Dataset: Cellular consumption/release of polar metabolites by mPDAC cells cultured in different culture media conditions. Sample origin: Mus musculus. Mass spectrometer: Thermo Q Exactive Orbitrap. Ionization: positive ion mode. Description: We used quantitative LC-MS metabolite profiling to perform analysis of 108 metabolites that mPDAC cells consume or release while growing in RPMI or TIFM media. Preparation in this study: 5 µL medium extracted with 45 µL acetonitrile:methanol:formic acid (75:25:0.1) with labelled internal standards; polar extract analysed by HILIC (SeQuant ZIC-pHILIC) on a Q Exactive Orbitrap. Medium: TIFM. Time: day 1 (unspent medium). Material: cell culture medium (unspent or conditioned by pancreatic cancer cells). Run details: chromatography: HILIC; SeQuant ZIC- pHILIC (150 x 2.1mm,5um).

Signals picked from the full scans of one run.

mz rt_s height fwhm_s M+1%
166.059 336 8.6e4 7 -
146.082 336 8.2e4 30 -
159.113 336 7.1e4 14 -
164.092 336 6.8e4 14 -
102.128 336 6.4e4 12 -
570.459 336 4.9e4 7 -
189.074 338 3.4e5 13 -
187.058 338 1.3e5 13 -
318.301 338 3.8e4 5 -
177.124 339 8.5e4 17 -
184.119 340 1.0e5 17 -
401.248 340 5.4e4 8 -
261.122 341 3.1e5 28 -
233.112 341 2.5e5 13 -
199.170 341 6.9e4 29 -
191.112 342 3.4e5 32 -
231.125 342 8.8e4 26 -
266.183 342 4.9e4 14 -
211.130 344 6.8e5 20 -
185.093 344 3.0e5 17 -
120.066 344 6.1e4 7 -
307.142 345 2.3e5 16 -
668.731 345 7.8e4 12 -
303.122 345 5.6e4 6 -
274.142 346 5.1e5 13 -
216.135 346 2.1e5 8 -
400.889 346 1.8e5 6 -
208.128 346 1.5e5 7 -
280.105 346 1.4e5 8 -
257.170 346 1.3e5 50 -
145.098 346 1.1e5 35 -
189.089 347 2.8e5 17 -
286.125 347 1.9e5 7 -
259.191 347 9.4e4 33 -
98.836 347 9.3e4 5 -
245.127 348 4.4e5 20 -
424.006 348 3.5e5 7 -
149.083 348 1.4e5 12 -
668.287 348 1.3e5 6 -
340.692 348 1.3e5 7 -
